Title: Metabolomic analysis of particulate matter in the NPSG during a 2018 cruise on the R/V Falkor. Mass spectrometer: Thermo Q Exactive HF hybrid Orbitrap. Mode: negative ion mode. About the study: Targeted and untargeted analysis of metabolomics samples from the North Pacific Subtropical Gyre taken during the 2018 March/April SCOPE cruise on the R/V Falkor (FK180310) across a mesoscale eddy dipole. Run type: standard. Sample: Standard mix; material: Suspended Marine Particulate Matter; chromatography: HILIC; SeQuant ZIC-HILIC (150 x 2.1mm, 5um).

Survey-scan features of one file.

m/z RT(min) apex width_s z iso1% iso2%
60.983 13.51 9.6e5 14 - - -
61.001 13.55 8.0e5 5 - - -
109.040 13.57 1.9e6 10 - - -
90.970 13.58 2.7e6 257 - - -
75.993 13.87 1.3e6 508 - - -
94.980 13.90 2.2e6 19 - - -
60.983 13.90 9.9e5 7 - - -
138.970 13.95 2.3e6 12 - - -
132.056 13.95 1.8e6 11 - - -
60.983 13.96 1.1e6 4 - - -
61.001 13.96 8.4e5 8 - - -
96.959 13.98 3.8e6 39 - - -
689.089 14.00 1.2e6 12 1 31 -
106.040 14.01 1.0e7 10 1 6 1
109.040 14.01 3.1e6 9 1 5 -
91.029 14.01 1.6e6 8 - - -
145.051 14.01 1.4e6 9 - - -
65.013 14.01 1.3e6 6 - - -
68.013 14.01 1.2e6 7 - - -
148.051 14.01 1.2e6 8 - - -
136.051 14.01 8.7e5 9 - - -
82.029 14.01 8.4e5 8 - - -
121.051 14.01 8.2e5 11 - - -
66.009 14.01 8.1e5 6 - - -
163.062 14.01 7.9e5 7 - - -
60.983 14.04 1.0e6 5 - - -
344.041 14.04 8.8e5 12 - - -
60.983 14.16 9.9e5 10 - - -
60.983 14.33 9.8e5 8 - - -
109.040 14.44 3.0e6 7 - - -
68.013 14.44 8.3e5 4 - - -
66.009 14.53 1.2e6 9 - - -
130.040 14.53 9.3e5 5 - - -
159.067 14.53 8.1e5 5 - - -
106.040 14.54 1.5e7 5 1 5 2
109.040 14.54 5.1e6 3 1 4 -
132.056 14.54 3.0e6 5 1 6 -
91.029 14.54 2.9e6 5 - - -
145.051 14.54 2.5e6 5 - - -
65.013 14.54 2.0e6 5 - - -
68.013 14.54 2.0e6 5 - - -
136.051 14.54 1.8e6 5 - - -
148.051 14.54 1.7e6 5 - - -
82.029 14.54 1.7e6 5 - - -
120.056 14.54 1.5e6 5 - - -
163.062 14.54 1.3e6 5 - - -
105.045 14.54 1.2e6 5 - - -
121.051 14.54 1.2e6 9 - - -
150.066 14.54 1.1e6 5 - - -
81.045 14.54 9.8e5 5 - - -
82.040 14.54 9.8e5 5 - - -
171.067 14.54 9.7e5 6 - - -
65.997 14.54 9.5e5 5 - - -
157.051 14.54 9.2e5 9 - - -
123.055 14.54 9.0e5 5 - - -
118.040 14.54 8.4e5 10 - - -
108.019 14.54 8.1e5 5 - - -
124.051 14.54 8.0e5 5 - - -
133.051 14.54 8.0e5 5 - - -
162.066 14.54 7.8e5 5 - - -
166.965 14.57 9.5e5 13 - - -
60.983 14.66 9.6e5 9 - - -
60.983 14.77 9.2e5 16 - - -
60.983 14.86 1.1e6 25 - - -
61.001 15.36 9.6e5 4 - - -
60.983 15.39 1.2e6 19 - - -
135.944 15.42 1.4e6 74 - - -
120.056 15.55 8.7e5 21 - - -
60.983 15.59 9.9e5 16 - - -
145.051 15.61 1.3e6 12 - - -
61.001 15.65 9.7e5 6 - - -
94.979 15.65 8.5e5 35 - - -
109.040 15.67 1.9e6 22 - - -
132.983 15.71 2.0e6 10 - - -
60.983 15.83 1.1e6 15 - - -
132.983 16.02 2.0e6 16 - - -
94.979 16.05 8.0e5 331 - - -
109.040 16.22 2.7e6 4 - - -
91.029 16.22 1.4e6 5 - - -
145.051 16.22 1.1e6 4 - - -
68.013 16.22 9.4e5 7 - - -
65.013 16.22 7.8e5 7 - - -
60.983 16.34 1.0e6 14 - - -
60.983 16.78 9.7e5 19 - - -
60.983 16.90 9.9e5 11 - - -
60.983 17.03 9.2e5 4 - - -
121.051 17.03 7.8e5 12 - - -
145.051 17.04 1.4e6 25 - - -
68.013 17.04 1.2e6 23 - - -
60.983 17.15 9.3e5 6 - - -
82.029 17.16 8.9e5 6 - - -
106.040 17.21 1.0e7 6 - - -
109.040 17.21 3.0e6 6 - - -
132.056 17.21 2.1e6 7 1 8 -
91.029 17.21 1.9e6 6 - - -
145.051 17.21 1.7e6 6 - - -
136.051 17.21 1.3e6 6 - - -
148.051 17.21 1.2e6 5 - - -
163.062 17.21 1.1e6 5 - - -
120.056 17.21 1.1e6 5 - - -
130.040 17.21 1.0e6 5 - - -
105.045 17.21 9.8e5 5 - - -
65.013 17.21 9.4e5 10 - - -
171.067 17.21 8.7e5 5 - - -
157.051 17.21 8.5e5 6 - - -
121.051 17.21 8.3e5 5 - - -
109.040 17.33 1.3e6 8 - - -
135.944 17.35 1.3e6 166 - - -
60.982 17.38 8.3e5 12 - - -
132.983 17.45 2.1e6 86 - - -
61.001 17.45 1.2e6 54 - - -
132.983 17.65 2.0e6 14 - - -
65.013 17.73 9.0e5 5 - - -
109.040 17.74 2.9e6 16 - - -
68.013 17.74 1.3e6 4 - - -
82.029 17.74 9.4e5 4 - - -
60.983 17.82 1.1e6 27 - - -
132.983 17.88 2.0e6 16 - - -
60.983 17.96 1.1e6 8 - - -
118.040 18.05 7.8e5 39 - - -
60.983 18.06 9.8e5 9 - - -
60.983 18.17 9.9e5 5 - - -
109.040 18.22 2.2e6 8 - - -
132.983 18.23 2.1e6 41 - - -
60.983 18.29 1.0e6 12 - - -
61.001 18.40 1.0e6 40 - - -
106.040 18.55 1.3e7 4 1 6 -
109.040 18.55 4.7e6 4 - - -
91.029 18.55 2.4e6 4 - - -
68.013 18.55 2.4e6 4 - - -
145.051 18.55 2.1e6 4 - - -
148.051 18.55 1.7e6 4 - - -
136.051 18.55 1.6e6 4 - - -
66.009 18.55 1.6e6 6 - - -
65.013 18.55 1.6e6 4 - - -
163.062 18.55 1.5e6 4 - - -
82.029 18.55 1.3e6 5 - - -
121.051 18.55 9.9e5 4 - - -
60.983 18.55 9.8e5 11 - - -
150.066 18.55 8.6e5 4 - - -
124.051 18.55 8.5e5 4 - - -
159.067 18.55 8.3e5 4 - - -
133.051 18.55 8.2e5 4 - - -
82.040 18.55 7.9e5 4 - - -
65.997 18.55 7.9e5 7 - - -
60.983 18.75 9.7e5 11 - - -
90.970 18.77 2.2e6 103 - - -
136.051 18.94 1.0e6 11 - - -
65.013 18.94 9.4e5 5 - - -
60.983 18.94 8.1e5 9 - - -
60.983 19.03 1.0e6 9 - - -
60.983 19.15 9.9e5 8 - - -
109.040 19.21 2.8e6 5 - - -
132.983 19.26 1.6e6 24 - - -
109.040 19.30 1.8e6 5 - - -
60.983 19.32 9.6e5 8 - - -
60.983 19.49 8.8e5 10 - - -
68.013 19.60 1.5e6 6 - - -
60.983 19.64 1.0e6 7 - - -
132.983 19.66 1.5e6 36 - - -
60.983 19.73 1.0e6 6 - - -
60.983 19.98 1.0e6 16 - - -
66.009 19.98 8.3e5 6 - - -
91.029 19.99 2.2e6 8 - - -
140.965 20.01 1.1e6 122 - - -
120.056 20.01 9.2e5 8 - - -
118.040 20.01 8.8e5 7 - - -
132.056 20.06 2.1e6 10 1 6 -
82.029 20.06 1.5e6 4 - - -
100.984 20.06 9.5e5 32 - - -
81.045 20.06 9.3e5 5 - - -
150.066 20.06 8.9e5 8 - - -
123.055 20.06 8.1e5 13 - - -
60.983 20.09 9.4e5 5 - - -
61.001 20.15 1.1e6 114 - - -
100.984 20.15 9.4e5 86 - - -
60.983 20.21 9.9e5 13 - - -
65.013 20.24 1.5e6 4 - - -
66.009 20.24 1.0e6 4 - - -
132.983 20.25 1.3e6 4 - - -
109.040 20.33 4.7e6 14 - - -
91.029 20.33 2.7e6 7 - - -
68.013 20.33 2.4e6 7 - - -
65.013 20.33 1.8e6 6 - - -
65.997 20.33 1.1e6 6 - - -
66.009 20.33 1.0e6 6 - - -
124.051 20.33 8.4e5 7 - - -
121.040 20.33 7.9e5 8 - - -
132.983 20.49 1.5e6 28 - - -
60.983 20.50 9.8e5 9 - - -
61.001 20.57 1.0e6 5 - - -
60.983 20.70 9.7e5 10 - - -
109.040 20.73 2.7e6 9 - - -
109.040 20.78 2.9e6 4 - - -
109.040 20.87 3.1e6 13 - - -
60.983 20.90 8.7e5 9 - - -
90.970 21.01 2.3e6 65 - - -
60.983 21.09 8.9e5 21 - - -
132.983 21.23 1.7e6 43 - - -
61.017 21.36 8.3e5 5 - - -
60.983 21.38 1.1e6 27 - - -
60.983 21.49 9.2e5 6 - - -
132.983 21.50 1.5e6 5 - - -
106.040 21.53 3.6e7 3 1 5 2
109.040 21.53 1.6e7 4 1 5 -
68.013 21.53 1.6e7 4 - - -
65.013 21.53 1.3e7 4 - - -
91.029 21.53 9.7e6 4 1 5 -
66.009 21.53 9.1e6 4 - - -
65.997 21.53 8.8e6 4 - - -
93.008 21.53 7.1e6 4 - - -
136.051 21.53 6.8e6 4 1 6 -
148.051 21.53 6.4e6 4 1 6 -
145.051 21.53 5.5e6 3 - - -
90.009 21.53 5.4e6 4 - - -
82.029 21.53 5.3e6 4 - - -
108.019 21.53 5.1e6 4 - - -
111.019 21.53 4.7e6 4 1 4 -
99.019 21.53 4.3e6 4 - - -
124.051 21.53 4.2e6 4 - - -
121.040 21.53 4.1e6 4 - - -
105.045 21.53 3.9e6 4 - - -
163.062 21.53 3.8e6 4 - - -
132.056 21.53 3.8e6 8 - - -
97.040 21.53 3.7e6 4 - - -
81.045 21.53 3.5e6 4 - - -
120.056 21.53 3.4e6 4 - - -
94.004 21.53 3.4e6 3 - - -
118.040 21.53 3.4e6 4 - - -
123.019 21.53 3.2e6 4 - - -
69.008 21.53 3.2e6 4 - - -
152.046 21.53 3.1e6 4 - - -
130.040 21.53 3.1e6 4 - - -
150.030 21.53 3.0e6 4 - - -
121.051 21.53 2.9e6 4 - - -
164.046 21.53 2.9e6 4 - - -
123.055 21.53 2.7e6 4 - - -
175.062 21.53 2.7e6 4 - - -
150.066 21.53 2.6e6 4 - - -
138.030 21.53 2.6e6 4 - - -
133.051 21.53 2.5e6 4 - - -
82.040 21.53 2.5e6 4 - - -
149.046 21.53 2.5e6 4 - - -
161.046 21.53 2.5e6 4 - - -
120.019 21.53 2.4e6 4 - - -
173.046 21.53 2.2e6 4 - - -
140.046 21.53 2.2e6 4 - - -
133.040 21.53 2.1e6 4 - - -
162.067 21.53 2.1e6 4 - - -
160.051 21.53 2.1e6 4 - - -
111.055 21.53 2.1e6 4 - - -
166.061 21.53 2.0e6 4 - - -
117.020 21.53 2.0e6 6 - - -
67.029 21.53 2.0e6 4 - - -
94.029 21.53 1.9e6 4 - - -
178.062 21.53 1.9e6 4 - - -
157.051 21.53 1.8e6 5 - - -
138.066 21.53 1.8e6 4 - - -
187.062 21.53 1.8e6 4 - - -
135.019 21.53 1.8e6 6 - - -
139.050 21.53 1.8e6 4 - - -
189.078 21.53 1.7e6 4 - - -
177.078 21.53 1.7e6 4 - - -
159.067 21.53 1.6e6 3 - - -
191.057 21.53 1.6e6 4 - - -
179.057 21.53 1.6e6 4 - - -
176.046 21.53 1.6e6 4 - - -
135.030 21.53 1.6e6 4 - - -
151.050 21.53 1.6e6 4 - - -
147.067 21.53 1.6e6 4 - - -
127.050 21.53 1.5e6 4 - - -
137.046 21.53 1.5e6 4 - - -
205.073 21.53 1.5e6 4 - - -
89.013 21.53 1.5e6 6 - - -
162.030 21.53 1.4e6 6 - - -
147.030 21.53 1.4e6 4 - - -
202.073 21.53 1.4e6 4 - - -
126.030 21.53 1.3e6 6 - - -
153.030 21.53 1.3e6 3 - - -
112.039 21.53 1.3e6 4 - - -
135.055 21.53 1.3e6 4 - - -
177.041 21.53 1.3e6 4 - - -
132.019 21.53 1.3e6 4 - - -
141.030 21.53 1.3e6 4 - - -
154.061 21.53 1.2e6 4 - - -
203.057 21.53 1.2e6 4 - - -
171.067 21.53 1.2e6 8 - - -
193.073 21.53 1.2e6 4 - - -
108.056 21.53 1.2e6 4 - - -
159.030 21.53 1.1e6 5 - - -
172.062 21.53 1.1e6 5 - - -
188.057 21.53 1.0e6 4 - - -
232.084 21.53 1.0e6 5 - - -
151.062 21.53 1.0e6 4 - - -
182.057 21.53 9.8e5 4 - - -
79.029 21.53 9.8e5 3 - - -
201.078 21.53 9.8e5 5 - - -
216.089 21.53 9.6e5 5 - - -
165.041 21.53 9.6e5 4 - - -
168.041 21.53 9.2e5 4 - - -
174.067 21.53 9.2e5 6 - - -
190.073 21.53 9.1e5 4 - - -
84.019 21.53 9.0e5 4 - - -
144.056 21.53 8.4e5 4 - - -
180.041 21.53 8.2e5 4 - - -
121.028 21.53 8.1e5 4 - - -
96.056 21.53 8.1e5 4 - - -
186.078 21.53 8.0e5 3 - - -
200.057 21.53 8.0e5 5 - - -
189.041 21.53 8.0e5 6 - - -
100.039 21.53 7.9e5 4 - - -
